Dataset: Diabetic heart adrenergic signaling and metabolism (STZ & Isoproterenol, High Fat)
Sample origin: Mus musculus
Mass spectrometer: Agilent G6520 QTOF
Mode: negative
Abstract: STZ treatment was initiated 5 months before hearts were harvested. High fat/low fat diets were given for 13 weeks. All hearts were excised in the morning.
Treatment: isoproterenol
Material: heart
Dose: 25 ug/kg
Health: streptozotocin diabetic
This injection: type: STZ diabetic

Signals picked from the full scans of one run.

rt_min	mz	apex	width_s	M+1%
14.14	437.059	8.8e2	25	-
14.16	305.927	2.5e3	11	-
14.16	321.902	2.0e3	11	-
14.16	289.954	1.1e3	11	-
14.16	446.943	9.6e2	8	-
14.16	313.888	9.0e2	5	-
14.16	208.011	8.5e2	13	-
14.16	361.892	8.3e2	12	-
14.18	379.862	1.1e3	10	-
14.18	297.914	9.6e2	12	-
14.18	363.888	8.4e2	7	-
14.19	862.513	8.0e2	11	-
14.21	294.807	8.8e2	5	-
14.26	443.116	1.3e3	64	30
14.26	122.960	1.2e3	11	-
14.28	108.896	1.9e3	25	-
14.28	294.810	1.6e3	45	-
14.28	442.120	8.9e2	70	-
14.29	154.909	3.8e3	16	-
14.31	204.904	2.7e3	87	-
14.31	60.990	1.8e3	44	-
14.31	278.836	1.3e3	35	-
14.31	222.876	1.2e3	47	-
14.31	310.783	8.3e2	13	-
14.33	160.054	1.5e3	10	-
14.33	358.786	1.0e3	31	-
14.33	140.933	9.0e2	25	-
14.33	282.087	8.6e2	18	-
14.34	72.966	1.6e3	15	-
14.34	238.852	1.3e3	32	-
14.34	292.816	1.1e3	30	-
14.36	276.842	1.7e3	54	-
14.36	145.056	1.0e3	21	-
14.39	441.117	2.2e3	100	-
14.39	198.945	8.7e2	9	-
14.42	487.083	3.3e3	10	-
14.42	523.058	1.5e3	10	-
14.42	188.896	9.4e2	11	-
14.42	470.240	9.3e2	7	50
14.42	562.016	8.8e2	10	-
14.42	561.010	8.4e2	9	-
14.44	525.043	1.9e3	11	-
14.44	419.049	1.8e3	30	-
14.44	407.264	9.6e2	28	-
14.44	176.037	8.7e2	23	-
14.46	577.993	1.2e3	10	-
14.46	260.870	8.1e2	69	-
14.47	154.908	3.4e3	9	-
14.49	156.982	8.3e2	18	-
14.51	110.893	1.4e3	27	-
14.52	154.936	3.0e3	9	-
14.52	116.955	1.9e3	42	-
14.54	381.075	1.1e3	13	-
14.61	288.108	9.8e2	10	-
14.62	253.039	1.2e3	10	-
14.74	210.991	1.1e3	10	-
14.79	146.037	1.1e3	27	-
14.79	447.260	9.3e2	19	-
14.81	174.051	8.9e2	9	-
14.82	238.855	1.0e3	9	-
14.84	114.975	8.0e2	48	-
14.91	258.911	1.0e3	46	-
14.92	154.908	3.1e3	22	-
14.92	278.837	8.8e2	15	-
14.94	154.936	3.1e3	22	-
15.01	399.018	1.4e3	11	-
15.02	245.077	2.8e3	12	24
15.07	276.979	1.4e3	10	-
15.09	198.944	9.8e2	23	-
15.10	261.005	8.8e2	6	-
15.12	116.954	1.3e3	34	-
15.17	249.018	9.1e2	7	-
15.24	515.268	1.0e3	52	-
15.32	828.965	1.5e3	459	-
15.35	122.962	1.1e3	81	-
15.35	513.280	9.4e2	21	-
15.37	289.104	4.3e3	10	-
15.37	272.045	1.8e3	11	-
15.37	170.998	8.3e2	10	-
15.39	154.934	3.6e3	10	-
15.39	345.077	1.5e3	37	-
15.39	327.053	1.4e3	6	-
15.39	311.085	8.4e2	12	-
15.40	470.240	1.3e3	94	-
15.40	271.091	9.1e2	10	-
15.42	482.992	2.5e3	11	-
15.42	467.019	1.7e3	11	-
15.42	693.947	8.3e2	29	-
15.42	518.968	8.3e2	10	-
15.42	504.984	8.1e2	8	-
15.44	488.259	8.4e2	41	-
15.45	387.105	3.8e3	12	26
15.45	489.260	1.5e3	70	-
15.45	409.082	8.1e2	9	-
15.47	425.058	1.1e3	10	-
15.49	215.024	8.2e2	88	-
15.50	461.255	1.5e3	95	-
15.52	248.966	8.0e2	27	-
15.57	841.941	1.2e3	184	-
15.60	346.018	1.0e3	7	-
